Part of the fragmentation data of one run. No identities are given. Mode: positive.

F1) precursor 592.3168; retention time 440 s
productMz 103.0350 y 78
productMz 110.0719 y 54
productMz 136.0534 y 55
productMz 323.1512 y 100
productMz 339.1919 y 64
productMz 341.1789 y 51
productMz 348.0259 y 57
productMz 367.1835 y 73
productMz 431.9228 y 49
productMz 529.2632 y 93

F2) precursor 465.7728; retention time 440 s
productMz 103.0348 y 100
productMz 116.0613 y 21
productMz 131.0672 y 23
productMz 147.0553 y 25
productMz 260.0841 y 28
productMz 271.1999 y 27
productMz 288.1552 y 24
productMz 299.0053 y 26
productMz 323.9946 y 25
productMz 393.9613 y 21

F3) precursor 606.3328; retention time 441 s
productMz 110.0691 y 100
productMz 119.0461 y 17
productMz 132.0874 y 18
productMz 259.1349 y 16
productMz 275.1389 y 27
productMz 292.1161 y 37
productMz 338.1701 y 17
productMz 344.2271 y 18
productMz 538.2021 y 45
productMz 587.2347 y 24

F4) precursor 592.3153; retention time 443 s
productMz 103.0370 y 100
productMz 252.1744 y 34
productMz 288.9623 y 25
productMz 323.1615 y 33
productMz 345.9926 y 32
productMz 388.9666 y 25
productMz 529.0955 y 29
productMz 575.3015 y 47
productMz 576.2942 y 28
productMz 592.3138 y 65

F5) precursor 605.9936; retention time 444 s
productMz 110.0707 y 95
productMz 111.0580 y 67
productMz 119.0462 y 84
productMz 131.0773 y 100
productMz 136.0739 y 66
productMz 305.1417 y 42
productMz 326.0681 y 83
productMz 437.1500 y 61
productMz 539.9432 y 42
productMz 543.3941 y 45

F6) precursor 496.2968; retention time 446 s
productMz 94.0635 y 38
productMz 103.0397 y 100
productMz 104.0530 y 34
productMz 133.0845 y 32
productMz 283.1745 y 29
productMz 342.1468 y 42
productMz 362.8658 y 28
productMz 368.8255 y 27
productMz 377.0220 y 29
productMz 448.2404 y 32

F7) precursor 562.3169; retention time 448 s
productMz 103.0421 y 29
productMz 105.0763 y 31
productMz 279.2031 y 100
productMz 281.2341 y 46
productMz 285.2280 y 38
productMz 297.2245 y 99
productMz 315.2286 y 88
productMz 316.2242 y 30
productMz 455.2416 y 46
productMz 473.2552 y 60

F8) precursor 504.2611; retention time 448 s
productMz 103.0381 y 100
productMz 323.1556 y 36
productMz 325.1481 y 40
productMz 326.0845 y 96
productMz 327.2115 y 36
productMz 331.0895 y 44
productMz 355.8454 y 32
productMz 442.1850 y 32
productMz 445.0231 y 39
productMz 487.3639 y 44

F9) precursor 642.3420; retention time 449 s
productMz 319.2235 y 39
productMz 324.0891 y 33
productMz 330.2006 y 33
productMz 337.2437 y 46
productMz 412.2682 y 100
productMz 413.2767 y 59
productMz 430.2894 y 77
productMz 430.3904 y 37
productMz 431.2796 y 37
productMz 506.4615 y 28

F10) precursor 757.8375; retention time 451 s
productMz 115.0792 y 13
productMz 120.0775 y 100
productMz 336.1237 y 12
productMz 400.1846 y 13
productMz 447.2277 y 17
productMz 518.2571 y 13
productMz 549.2343 y 15
productMz 735.3318 y 14
productMz 749.3292 y 18
productMz 757.8337 y 84

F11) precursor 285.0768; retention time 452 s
productMz 116.0640 y 3
productMz 117.0576 y 3
productMz 118.0583 y 4
productMz 119.0727 y 3
productMz 125.0299 y 3
productMz 127.0089 y 3
productMz 138.0023 y 3
productMz 194.0995 y 3
productMz 212.0360 y 4
productMz 285.0754 y 100

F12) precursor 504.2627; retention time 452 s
productMz 103.0386 y 100
productMz 121.0824 y 21
productMz 133.0778 y 23
productMz 283.0354 y 21
productMz 302.0244 y 31
productMz 323.1526 y 21
productMz 327.0827 y 28
productMz 383.2201 y 22
productMz 385.2009 y 24
productMz 487.2257 y 24

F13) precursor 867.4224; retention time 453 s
productMz 102.0495 y 100
productMz 110.0665 y 55
productMz 120.0733 y 40
productMz 251.1358 y 40
productMz 277.1101 y 86
productMz 295.1188 y 46
productMz 346.9314 y 46
productMz 424.1671 y 61
productMz 486.2238 y 41
productMz 813.0647 y 84

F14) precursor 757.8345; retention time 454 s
productMz 120.0807 y 100
productMz 121.0796 y 12
productMz 261.1625 y 17
productMz 318.1823 y 16
productMz 383.1639 y 26
productMz 419.2087 y 12
productMz 447.2086 y 24
productMz 549.2422 y 16
productMz 607.2766 y 12
productMz 665.3423 y 11

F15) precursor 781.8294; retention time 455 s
productMz 120.0764 y 100
productMz 269.1270 y 32
productMz 318.1377 y 31
productMz 326.1574 y 30
productMz 390.8501 y 34
productMz 398.2141 y 34
productMz 408.1857 y 39
productMz 447.2039 y 48
productMz 750.3112 y 32
productMz 781.8268 y 34

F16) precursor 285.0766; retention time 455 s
productMz 91.0519 y 6
productMz 105.0337 y 4
productMz 117.0489 y 14
productMz 118.0595 y 5
productMz 125.0062 y 14
productMz 127.0099 y 7
productMz 128.0142 y 6
productMz 257.0813 y 8
productMz 258.0849 y 6
productMz 285.0803 y 100

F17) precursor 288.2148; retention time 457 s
productMz 85.0207 y 31
productMz 109.1039 y 100
productMz 110.0950 y 77
productMz 111.1255 y 61
productMz 117.0616 y 53
productMz 126.0118 y 78
productMz 255.2855 y 72
productMz 258.0772 y 62
productMz 269.8793 y 69
productMz 286.0730 y 89

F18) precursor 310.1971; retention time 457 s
productMz 103.0070 y 15
productMz 107.0828 y 31
productMz 128.0400 y 9
productMz 284.8596 y 19
productMz 308.6719 y 5
productMz 310.2008 y 100

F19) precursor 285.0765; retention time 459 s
productMz 104.0452 y 3
productMz 116.0579 y 3
productMz 117.0544 y 7
productMz 119.0650 y 7
productMz 125.0042 y 4
productMz 154.0336 y 4
productMz 193.0943 y 3
productMz 257.0770 y 4
productMz 258.0718 y 3
productMz 285.0772 y 100

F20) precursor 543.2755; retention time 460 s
productMz 105.0628 y 7
productMz 271.2032 y 25
productMz 313.2155 y 19
productMz 331.2210 y 100
productMz 332.2249 y 17
productMz 347.2157 y 15
productMz 349.2377 y 18
productMz 350.2397 y 12
productMz 365.2291 y 14
productMz 507.2663 y 8

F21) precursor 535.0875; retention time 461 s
productMz 109.0436 y 11
productMz 123.0383 y 9
productMz 313.0487 y 45
productMz 315.0473 y 27
productMz 341.0431 y 22
productMz 359.0551 y 100
productMz 361.0556 y 28
productMz 362.0367 y 13
productMz 382.3946 y 9
productMz 535.0846 y 61

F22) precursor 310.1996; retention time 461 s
productMz 105.0690 y 34
productMz 107.0472 y 100
productMz 122.1098 y 72
productMz 134.9743 y 41

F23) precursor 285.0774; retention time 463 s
productMz 104.0469 y 2
productMz 105.0290 y 3
productMz 117.0553 y 2
productMz 119.0721 y 5
productMz 125.0141 y 2
productMz 126.0184 y 3
productMz 140.0164 y 3
productMz 194.0874 y 2
productMz 257.0931 y 4
productMz 285.0754 y 100

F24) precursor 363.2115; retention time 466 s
productMz 97.0717 y 20
productMz 105.0684 y 25
productMz 291.1729 y 15
productMz 297.1825 y 25
productMz 302.0156 y 30
productMz 309.1904 y 21
productMz 327.1930 y 46
productMz 328.1892 y 26
productMz 345.2122 y 20
productMz 363.2099 y 100

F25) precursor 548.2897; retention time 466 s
productMz 103.0298 y 100
productMz 119.0779 y 34
productMz 296.0858 y 32
productMz 323.1756 y 41
productMz 326.0635 y 36
productMz 337.8827 y 31
productMz 354.0556 y 32
productMz 417.7686 y 33
productMz 462.9622 y 41
productMz 531.2570 y 49

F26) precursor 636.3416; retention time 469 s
productMz 103.0351 y 100
productMz 319.0549 y 20
productMz 463.9050 y 19
productMz 524.8177 y 20
productMz 565.2522 y 20
productMz 574.9288 y 20
productMz 575.8885 y 20
productMz 619.3371 y 32
productMz 620.3290 y 33
productMz 636.3383 y 66

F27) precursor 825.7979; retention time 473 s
productMz 110.0618 y 20
productMz 113.0675 y 11
productMz 120.0781 y 100
productMz 132.0872 y 13
productMz 310.1295 y 11
productMz 366.2215 y 13
productMz 367.2165 y 18
productMz 437.2632 y 10
productMz 497.2757 y 12
productMz 566.2608 y 13

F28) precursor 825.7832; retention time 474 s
productMz 103.0505 y 16
productMz 110.0696 y 25
productMz 115.0871 y 9
productMz 120.0777 y 100
productMz 132.1007 y 8
productMz 346.1710 y 9
productMz 356.1233 y 10
productMz 366.1963 y 13
productMz 367.1927 y 8
productMz 381.1447 y 9

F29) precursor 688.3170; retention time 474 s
productMz 102.0538 y 5
productMz 103.0504 y 22
productMz 110.0677 y 27
productMz 115.0850 y 5
productMz 120.0770 y 100
productMz 121.0793 y 12
productMz 132.0954 y 11
productMz 355.1352 y 7
productMz 363.1366 y 5
productMz 366.1951 y 8

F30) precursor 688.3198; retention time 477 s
productMz 102.0505 y 7
productMz 103.0511 y 20
productMz 110.0704 y 24
productMz 115.0831 y 8
productMz 120.0774 y 100
productMz 121.0783 y 8
productMz 284.0786 y 6
productMz 300.1517 y 6
productMz 301.1136 y 7
productMz 326.1530 y 6

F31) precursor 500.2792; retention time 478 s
productMz 105.0670 y 13
productMz 121.0665 y 14
productMz 253.1912 y 12
productMz 255.2095 y 18
productMz 271.2027 y 100
productMz 272.2151 y 22
productMz 273.2217 y 14
productMz 289.2074 y 26
productMz 447.2304 y 41
productMz 465.2505 y 18

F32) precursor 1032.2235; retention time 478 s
productMz 102.0460 y 19
productMz 120.0777 y 35
productMz 313.1496 y 27
productMz 326.2062 y 22
productMz 341.1320 y 19
productMz 398.1603 y 22
productMz 453.1695 y 21
productMz 643.3326 y 18
productMz 921.3958 y 18
productMz 1032.2184 y 100

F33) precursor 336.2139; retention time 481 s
productMz 91.0512 y 71
productMz 97.0960 y 59
productMz 105.0651 y 86
productMz 128.0681 y 57
productMz 147.1079 y 82
productMz 273.9762 y 84
productMz 277.1586 y 100
productMz 278.1535 y 61
productMz 296.0486 y 78
productMz 331.1092 y 63

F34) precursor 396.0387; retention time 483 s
productMz 103.0337 y 83
productMz 133.0698 y 100
productMz 229.9080 y 60
productMz 273.0251 y 51
productMz 277.1502 y 58
productMz 288.1932 y 66
productMz 315.0918 y 91
productMz 334.8386 y 92
productMz 347.9569 y 62
productMz 363.1881 y 62

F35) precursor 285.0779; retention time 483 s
productMz 91.0480 y 7
productMz 104.0446 y 4
productMz 116.9835 y 4
productMz 118.0642 y 9
productMz 122.0577 y 4
productMz 143.0265 y 5
productMz 241.1360 y 4
productMz 258.0948 y 4
productMz 266.1162 y 4
productMz 285.0761 y 100

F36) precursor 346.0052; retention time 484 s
productMz 95.0582 y 31
productMz 107.0430 y 41
productMz 112.1013 y 56
productMz 120.0737 y 35
productMz 133.9853 y 27
productMz 302.0188 y 100
productMz 303.0305 y 25
productMz 327.1962 y 48
productMz 328.1146 y 35
productMz 344.0183 y 33

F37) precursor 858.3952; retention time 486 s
productMz 101.0650 y 20
productMz 102.0863 y 25
productMz 103.0586 y 28
productMz 120.0737 y 100
productMz 129.1011 y 25
productMz 295.1538 y 29
productMz 296.1927 y 26
productMz 325.1753 y 20
productMz 353.1659 y 24
productMz 734.6124 y 24

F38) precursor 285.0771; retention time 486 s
productMz 104.0364 y 3
productMz 108.9811 y 4
productMz 117.0548 y 5
productMz 125.0135 y 12
productMz 127.0262 y 5
productMz 140.0206 y 4
productMz 153.0592 y 2
productMz 267.2033 y 3
productMz 267.8562 y 3
productMz 285.0780 y 100

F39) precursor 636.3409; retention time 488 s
productMz 103.0389 y 100
productMz 110.0851 y 34
productMz 139.0719 y 26
productMz 193.0039 y 26
productMz 354.9460 y 26
productMz 425.2893 y 26
productMz 478.8940 y 26
productMz 524.3039 y 28
productMz 617.2044 y 31
productMz 636.3401 y 88

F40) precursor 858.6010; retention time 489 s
productMz 120.0802 y 100
productMz 121.0805 y 66
productMz 336.1126 y 37
productMz 382.2323 y 40
productMz 577.2537 y 50
productMz 579.2342 y 49
productMz 622.3875 y 43
productMz 662.2935 y 48
productMz 800.8033 y 45
productMz 821.3233 y 53

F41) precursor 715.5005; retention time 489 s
productMz 102.0501 y 8
productMz 103.0561 y 17
productMz 110.0679 y 30
productMz 111.0896 y 6
productMz 120.0771 y 100
productMz 121.0801 y 8
productMz 325.1688 y 7
productMz 382.1984 y 6
productMz 398.1663 y 11
productMz 633.2589 y 7

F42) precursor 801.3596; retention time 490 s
productMz 263.0982 y 68
productMz 300.2115 y 58
productMz 328.1707 y 100
productMz 341.1472 y 60
productMz 348.1839 y 96
productMz 359.1376 y 77
productMz 418.7599 y 58
productMz 523.0618 y 60
productMz 661.7949 y 60
productMz 743.2734 y 69

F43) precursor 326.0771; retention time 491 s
productMz 111.1338 y 46
productMz 133.0462 y 38
productMz 142.0625 y 38
productMz 179.0694 y 33
productMz 249.0838 y 41
productMz 250.1047 y 37
productMz 259.0475 y 43
productMz 276.0869 y 39
productMz 283.1025 y 43
productMz 291.1247 y 100

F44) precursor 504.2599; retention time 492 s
productMz 103.0320 y 100
productMz 122.0726 y 41
productMz 279.1508 y 38
productMz 292.9695 y 34
productMz 293.9828 y 36
productMz 294.2012 y 35
productMz 302.0353 y 34
productMz 313.1378 y 39
productMz 328.0700 y 33
productMz 344.8874 y 41

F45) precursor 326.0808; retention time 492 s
productMz 102.0389 y 7
productMz 103.0321 y 11
productMz 118.0921 y 7
productMz 250.0763 y 8
productMz 260.0593 y 7
productMz 264.0644 y 10
productMz 285.2730 y 15
productMz 291.1102 y 24
productMz 306.0786 y 7
productMz 326.0806 y 100

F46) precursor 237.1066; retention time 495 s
productMz 101.0458 y 32
productMz 116.0436 y 100
productMz 117.0508 y 25
productMz 120.0427 y 28
productMz 132.0611 y 31
productMz 165.0751 y 55
productMz 167.0648 y 45
productMz 168.0848 y 30
productMz 192.0759 y 40
productMz 193.0818 y 56

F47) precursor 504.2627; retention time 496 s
productMz 103.0315 y 100
productMz 193.0967 y 28
productMz 275.1846 y 22
productMz 311.0246 y 22
productMz 313.1221 y 27
productMz 334.9234 y 30
productMz 354.8884 y 27
productMz 422.0235 y 23
productMz 433.8975 y 27
productMz 450.2556 y 26

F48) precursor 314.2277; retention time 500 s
productMz 106.0813 y 5
productMz 109.9538 y 9
productMz 150.9075 y 3
productMz 279.7597 y 4
productMz 312.1277 y 5
productMz 312.2160 y 8
productMz 314.2272 y 100

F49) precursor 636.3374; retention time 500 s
productMz 102.1363 y 25
productMz 113.0555 y 27
productMz 325.0996 y 30
productMz 370.0025 y 27
productMz 440.9066 y 26
productMz 496.0223 y 24
productMz 619.2922 y 50
productMz 619.5552 y 26
productMz 620.3209 y 36
productMz 636.3448 y 100

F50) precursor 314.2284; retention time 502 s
productMz 92.0453 y 18
productMz 99.0065 y 4
productMz 105.0591 y 30
productMz 255.1589 y 26
productMz 292.9593 y 34
productMz 295.2073 y 32
productMz 296.9652 y 32
productMz 314.2260 y 100

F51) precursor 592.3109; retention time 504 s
productMz 93.0411 y 27
productMz 103.0354 y 98
productMz 302.0083 y 25
productMz 345.9829 y 28
productMz 360.0653 y 27
productMz 381.8313 y 38
productMz 467.2151 y 26
productMz 532.9360 y 27
productMz 534.7737 y 26
productMz 575.2900 y 100

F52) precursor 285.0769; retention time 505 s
productMz 89.0387 y 73
productMz 103.0439 y 60
productMz 104.0664 y 64
productMz 117.0561 y 100
productMz 119.0880 y 49
productMz 125.0060 y 60
productMz 137.0679 y 58
productMz 143.0551 y 61
productMz 259.0721 y 55
productMz 275.8485 y 51

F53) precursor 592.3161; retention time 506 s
productMz 103.0355 y 100
productMz 333.9563 y 53
productMz 334.1640 y 52
productMz 367.1922 y 72
productMz 405.9805 y 54
productMz 416.8733 y 52
productMz 443.0582 y 53
productMz 473.9692 y 51
productMz 529.2805 y 80
productMz 576.2798 y 62

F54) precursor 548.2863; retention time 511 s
productMz 103.0321 y 50
productMz 104.0375 y 40
productMz 108.0557 y 59
productMz 154.0594 y 49
productMz 279.1361 y 44
productMz 323.1621 y 43
productMz 335.2247 y 39
productMz 375.1761 y 100
productMz 429.2310 y 45
productMz 548.2834 y 41

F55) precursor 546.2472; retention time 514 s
productMz 121.0549 y 35
productMz 297.0678 y 35
productMz 298.2221 y 35
productMz 315.2235 y 51
productMz 335.1753 y 100
productMz 349.0315 y 49
productMz 390.9123 y 33
productMz 396.1127 y 38
productMz 432.8566 y 41
productMz 531.2725 y 81

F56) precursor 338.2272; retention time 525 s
productMz 101.0566 y 7
productMz 136.0622 y 8
productMz 270.9759 y 6
productMz 279.1524 y 33
productMz 280.1549 y 18
productMz 294.2034 y 8
productMz 308.8433 y 8
productMz 321.1576 y 8
productMz 336.3542 y 7
productMz 338.2230 y 100

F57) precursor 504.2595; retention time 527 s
productMz 103.0378 y 100
productMz 191.0860 y 28
productMz 295.2520 y 32
productMz 367.1672 y 34
productMz 382.8915 y 28
productMz 387.8101 y 40
productMz 401.8828 y 28
productMz 442.3257 y 28
productMz 461.3122 y 33
productMz 488.2236 y 28

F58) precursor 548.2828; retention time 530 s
productMz 103.0297 y 100
productMz 134.9646 y 27
productMz 297.0368 y 36
productMz 333.9832 y 29
productMz 354.7954 y 28
productMz 359.8715 y 38
productMz 390.8970 y 26
productMz 431.8149 y 32
productMz 485.2539 y 63
productMz 531.2648 y 39

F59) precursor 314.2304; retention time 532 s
productMz 189.0771 y 6
productMz 224.2007 y 5
productMz 256.1584 y 8
productMz 259.1295 y 6
productMz 279.1992 y 6
productMz 285.9410 y 5
productMz 287.1279 y 11
productMz 297.1288 y 19
productMz 312.2054 y 5
productMz 314.2257 y 100

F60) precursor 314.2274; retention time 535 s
productMz 103.0316 y 7
productMz 123.0634 y 8
productMz 144.9474 y 10
productMz 255.1497 y 7
productMz 270.1016 y 11
productMz 271.1275 y 8
productMz 278.1429 y 10
productMz 297.1155 y 7
productMz 308.9394 y 10
productMz 314.2297 y 100

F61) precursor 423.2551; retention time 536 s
productMz 149.0423 y 100
productMz 224.9299 y 54
productMz 233.1668 y 83
productMz 289.1634 y 59
productMz 298.8841 y 61
productMz 301.7900 y 41
productMz 303.1319 y 41
productMz 321.2155 y 65
productMz 326.0845 y 48
productMz 343.8857 y 100

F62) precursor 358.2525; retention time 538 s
productMz 91.0448 y 3
productMz 95.0834 y 9
productMz 165.0048 y 4
productMz 284.9671 y 4
productMz 299.2135 y 3
productMz 302.9911 y 2
productMz 312.0361 y 4
productMz 327.1266 y 3
productMz 342.0246 y 15
productMz 358.2506 y 100

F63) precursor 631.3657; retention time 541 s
productMz 383.2852 y 23
productMz 384.3126 y 13
productMz 401.3052 y 84
productMz 402.3074 y 39
productMz 403.2933 y 10
productMz 419.3096 y 100
productMz 420.3287 y 24
productMz 437.3208 y 15
productMz 577.3358 y 16
productMz 595.3225 y 9

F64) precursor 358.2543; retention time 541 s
productMz 93.0585 y 6
productMz 95.0818 y 20
productMz 96.0864 y 7
productMz 105.0285 y 6
productMz 255.1190 y 6
productMz 299.1906 y 8
productMz 341.2687 y 9
productMz 342.0100 y 18
productMz 342.9954 y 6
productMz 358.2566 y 100

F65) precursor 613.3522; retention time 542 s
productMz 138.0533 y 28
productMz 145.0990 y 31
productMz 271.0385 y 23
productMz 334.0002 y 23
productMz 397.1658 y 25
productMz 399.2834 y 28
productMz 401.2979 y 100
productMz 408.9856 y 24
productMz 515.8412 y 22
productMz 527.0992 y 24

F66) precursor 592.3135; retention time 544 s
productMz 103.0424 y 50
productMz 259.1544 y 40
productMz 278.8993 y 42
productMz 279.1186 y 40
productMz 338.2049 y 40
productMz 343.1606 y 44
productMz 390.0046 y 71
productMz 529.2793 y 60
productMz 575.2695 y 55
productMz 592.3165 y 100

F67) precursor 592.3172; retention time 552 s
productMz 103.0420 y 66
productMz 104.0320 y 37
productMz 304.0629 y 39
productMz 323.1668 y 40
productMz 356.8655 y 38
productMz 380.9291 y 42
productMz 472.8676 y 38
productMz 529.2900 y 53
productMz 575.2903 y 100
productMz 592.3154 y 80

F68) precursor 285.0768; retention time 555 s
productMz 68.0644 y 1
productMz 117.0517 y 6
productMz 125.0048 y 2
productMz 125.8388 y 1
productMz 127.0054 y 3
productMz 134.0633 y 2
productMz 143.9688 y 4
productMz 257.0800 y 5
productMz 259.0732 y 7
productMz 285.0752 y 100

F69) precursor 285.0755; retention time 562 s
productMz 91.0476 y 3
productMz 104.0458 y 10
productMz 117.0493 y 3
productMz 124.0226 y 2
productMz 139.0154 y 2
productMz 143.0586 y 2
productMz 156.0258 y 4
productMz 193.0910 y 3
productMz 257.0800 y 3
productMz 285.0778 y 100

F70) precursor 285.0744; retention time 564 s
productMz 100.0176 y 2
productMz 105.0373 y 4
productMz 118.0695 y 5
productMz 125.0094 y 2
productMz 128.0143 y 3
productMz 151.0133 y 2
productMz 164.0990 y 3
productMz 192.0755 y 2
productMz 257.0813 y 5
productMz 285.0738 y 100

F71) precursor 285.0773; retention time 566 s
productMz 99.9620 y 6
productMz 113.0131 y 6
productMz 117.0549 y 9
productMz 118.0610 y 10
productMz 131.1098 y 6
productMz 133.9600 y 6
productMz 139.0074 y 5
productMz 154.0304 y 11
productMz 257.0887 y 6
productMz 285.0789 y 100

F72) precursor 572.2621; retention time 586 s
productMz 109.0851 y 100
productMz 136.0709 y 51
productMz 136.9931 y 41
productMz 347.1899 y 65
productMz 379.1977 y 44
productMz 431.9323 y 46
productMz 438.8821 y 45
productMz 483.1935 y 41
productMz 505.9238 y 69
productMz 549.9677 y 41

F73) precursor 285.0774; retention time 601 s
productMz 92.0432 y 3
productMz 98.9933 y 3
productMz 117.0502 y 8
productMz 118.0585 y 4
productMz 125.0114 y 4
productMz 139.0041 y 4
productMz 205.0836 y 3
productMz 257.0804 y 4
productMz 260.0706 y 4
productMz 285.0735 y 100

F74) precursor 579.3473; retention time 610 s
productMz 112.0172 y 49
productMz 317.1304 y 53
productMz 406.2830 y 100
productMz 411.9742 y 54
productMz 418.0210 y 56
productMz 440.8671 y 50
productMz 459.9082 y 52
productMz 468.0308 y 50
productMz 479.8017 y 55
productMz 483.8559 y 48

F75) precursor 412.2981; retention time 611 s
productMz 94.0565 y 13
productMz 107.0900 y 11
productMz 143.0845 y 9
productMz 275.1375 y 13
productMz 281.2227 y 9
productMz 323.2309 y 15
productMz 341.2397 y 100
productMz 342.2452 y 18
productMz 359.2538 y 59
productMz 360.2645 y 26

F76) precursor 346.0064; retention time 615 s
productMz 97.0684 y 25
productMz 99.9773 y 32
productMz 112.1201 y 26
productMz 113.1115 y 22
productMz 126.0062 y 28
productMz 137.8966 y 22
productMz 279.1799 y 24
productMz 302.0194 y 100
productMz 303.0103 y 22
productMz 327.1922 y 23

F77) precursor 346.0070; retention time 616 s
productMz 111.9693 y 66
productMz 112.0955 y 92
productMz 157.0171 y 42
productMz 291.0158 y 45
productMz 292.2170 y 51
productMz 295.2213 y 43
productMz 299.8803 y 44
productMz 302.0160 y 100
productMz 328.1967 y 52
productMz 344.0548 y 79

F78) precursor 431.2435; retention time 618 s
productMz 91.0503 y 89
productMz 105.0674 y 100
productMz 107.0750 y 42
productMz 109.0949 y 43
productMz 119.0906 y 51
productMz 273.2184 y 36
productMz 296.7950 y 43
productMz 335.0625 y 45
productMz 373.0145 y 57
productMz 387.0494 y 48

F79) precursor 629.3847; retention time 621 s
productMz 381.3247 y 37
productMz 385.3042 y 35
productMz 399.3211 y 100
productMz 400.3511 y 16
productMz 401.3272 y 14
productMz 403.3149 y 34
productMz 417.3302 y 57
productMz 418.3404 y 15
productMz 435.3344 y 15
productMz 453.3371 y 15

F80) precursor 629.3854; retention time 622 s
productMz 271.1354 y 26
productMz 381.3059 y 70
productMz 382.3271 y 22
productMz 385.3048 y 72
productMz 399.3160 y 100
productMz 400.3224 y 27
productMz 403.3044 y 27
productMz 417.3194 y 23
productMz 453.3901 y 19
productMz 579.3699 y 27

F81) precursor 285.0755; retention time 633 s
productMz 104.0462 y 8
productMz 105.0300 y 4
productMz 114.0064 y 3
productMz 116.0473 y 3
productMz 118.0616 y 7
productMz 125.0183 y 3
productMz 126.0165 y 3
productMz 154.0448 y 5
productMz 259.0718 y 3
productMz 285.0733 y 100

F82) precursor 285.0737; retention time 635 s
productMz 97.9591 y 4
productMz 100.0105 y 3
productMz 104.0458 y 5
productMz 116.0402 y 5
productMz 117.0625 y 7
productMz 138.0407 y 3
productMz 194.1093 y 4
productMz 256.0570 y 4
productMz 257.0815 y 7
productMz 285.0730 y 100

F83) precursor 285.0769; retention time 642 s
productMz 91.0499 y 9
productMz 104.0434 y 5
productMz 107.0727 y 4
productMz 116.0494 y 7
productMz 141.0095 y 5
productMz 154.1622 y 16
productMz 257.0799 y 5
productMz 258.0768 y 3
productMz 259.0688 y 7
productMz 285.0786 y 100

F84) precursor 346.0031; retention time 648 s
productMz 95.0537 y 36
productMz 99.0836 y 35
productMz 115.9694 y 52
productMz 123.1110 y 36
productMz 189.0366 y 39
productMz 262.9595 y 44
productMz 264.9123 y 60
productMz 302.0175 y 100
productMz 303.0115 y 38
productMz 326.9098 y 45

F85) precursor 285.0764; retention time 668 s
productMz 91.0449 y 4
productMz 95.0857 y 3
productMz 105.0265 y 3
productMz 106.9560 y 4
productMz 112.0077 y 4
productMz 116.0457 y 4
productMz 118.0669 y 7
productMz 125.0144 y 7
productMz 143.0572 y 3
productMz 285.0726 y 100

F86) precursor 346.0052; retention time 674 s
productMz 111.0951 y 36
productMz 112.0984 y 45
productMz 167.9728 y 27
productMz 206.9936 y 23
productMz 258.0606 y 43
productMz 260.1335 y 9
productMz 273.2734 y 17
productMz 282.2711 y 35
productMz 302.0148 y 100
productMz 340.2633 y 7

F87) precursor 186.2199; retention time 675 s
productMz 103.9371 y 34
productMz 116.9671 y 41
productMz 117.9961 y 41
productMz 118.9630 y 40
productMz 130.1605 y 100

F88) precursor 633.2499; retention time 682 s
productMz 271.1462 y 7
productMz 282.1082 y 5
productMz 297.1161 y 6
productMz 299.1360 y 42
productMz 340.1635 y 4
productMz 341.9943 y 7
productMz 429.1915 y 5
productMz 554.2332 y 4
productMz 573.2948 y 7
productMz 633.2451 y 100

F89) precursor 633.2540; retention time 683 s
productMz 136.0952 y 7
productMz 255.0947 y 11
productMz 271.1281 y 11
productMz 294.8039 y 6
productMz 299.1361 y 33
productMz 347.1231 y 6
productMz 403.0147 y 6
productMz 429.1736 y 12
productMz 536.2377 y 7
productMz 633.2481 y 100

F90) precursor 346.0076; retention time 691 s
productMz 97.0698 y 46
productMz 98.0841 y 31
productMz 99.0389 y 40
productMz 112.0995 y 70
productMz 113.9993 y 40
productMz 258.0363 y 39
productMz 266.1766 y 60
productMz 302.0079 y 100
productMz 327.2006 y 44
productMz 328.1983 y 36

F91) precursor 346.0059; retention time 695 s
productMz 97.0770 y 46
productMz 112.0882 y 25
productMz 112.9171 y 21
productMz 159.0005 y 26
productMz 258.0036 y 21
productMz 268.0748 y 27
productMz 295.2540 y 19
productMz 302.0084 y 100
productMz 314.9560 y 25
productMz 327.2148 y 41

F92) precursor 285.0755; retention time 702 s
productMz 90.8927 y 4
productMz 91.0446 y 3
productMz 114.0033 y 3
productMz 125.0051 y 2
productMz 141.0694 y 3
productMz 154.0395 y 6
productMz 193.0959 y 4
productMz 205.0689 y 3
productMz 254.0086 y 4
productMz 285.0738 y 100

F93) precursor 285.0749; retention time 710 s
productMz 97.0401 y 4
productMz 116.0509 y 5
productMz 117.0485 y 3
productMz 118.0524 y 7
productMz 125.9996 y 4
productMz 180.0863 y 4
productMz 194.0956 y 3
productMz 257.1017 y 7
productMz 269.9914 y 3
productMz 285.0764 y 100

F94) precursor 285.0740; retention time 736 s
productMz 111.1010 y 3
productMz 113.0092 y 4
productMz 118.0573 y 6
productMz 119.0642 y 3
productMz 131.9624 y 3
productMz 137.9991 y 3
productMz 143.0508 y 3
productMz 144.0989 y 3
productMz 268.2572 y 3
productMz 285.0753 y 100

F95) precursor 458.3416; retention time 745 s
productMz 98.0751 y 4
productMz 261.2054 y 5
productMz 297.2269 y 5
productMz 315.2443 y 13
productMz 316.2517 y 4
productMz 337.0433 y 4
productMz 381.2418 y 5
productMz 401.8802 y 4
productMz 403.8999 y 4
productMz 458.3407 y 100

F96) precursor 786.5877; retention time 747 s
productMz 350.9523 y 22
productMz 411.1861 y 19
productMz 444.1926 y 19
productMz 462.7502 y 19
productMz 494.2768 y 22
productMz 530.2039 y 28
productMz 650.8425 y 20
productMz 735.1796 y 24
productMz 766.6893 y 20
productMz 786.5947 y 100

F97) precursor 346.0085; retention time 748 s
productMz 112.0912 y 100
productMz 116.9893 y 32
productMz 258.0297 y 38
productMz 265.9471 y 31
productMz 302.0143 y 68
productMz 303.0362 y 40
productMz 318.0667 y 29
productMz 318.9332 y 33
productMz 321.9312 y 46
productMz 327.2015 y 45

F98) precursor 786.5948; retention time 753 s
productMz 110.0623 y 42
productMz 113.1143 y 18
productMz 167.0757 y 17
productMz 272.9578 y 19
productMz 318.2705 y 18
productMz 346.1488 y 17
productMz 379.1500 y 19
productMz 422.8329 y 16
productMz 457.2196 y 18
productMz 786.5970 y 100

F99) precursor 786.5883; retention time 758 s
productMz 102.0581 y 42
productMz 104.0993 y 46
productMz 120.1049 y 43
productMz 138.0439 y 34
productMz 184.0904 y 37
productMz 253.1523 y 42
productMz 333.1030 y 37
productMz 498.8976 y 37
productMz 650.8666 y 37
productMz 786.5939 y 100

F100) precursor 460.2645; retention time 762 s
productMz 107.0807 y 12
productMz 111.0351 y 6
productMz 119.0808 y 100
productMz 281.1272 y 20
productMz 327.9124 y 7
productMz 364.8973 y 8
productMz 389.9375 y 8
productMz 415.2027 y 39
productMz 416.2101 y 11
productMz 458.3539 y 8

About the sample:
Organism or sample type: Homo sapiens
MS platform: micrOTOF-Q II
Material: blood
Extract: acetonitrile-methanol (1:1)
Method: reverse phase C18, ESI positive, micrOTOF-Q II
Clinical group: COVID-19 (SARS-CoV-2), hospitalized
Title: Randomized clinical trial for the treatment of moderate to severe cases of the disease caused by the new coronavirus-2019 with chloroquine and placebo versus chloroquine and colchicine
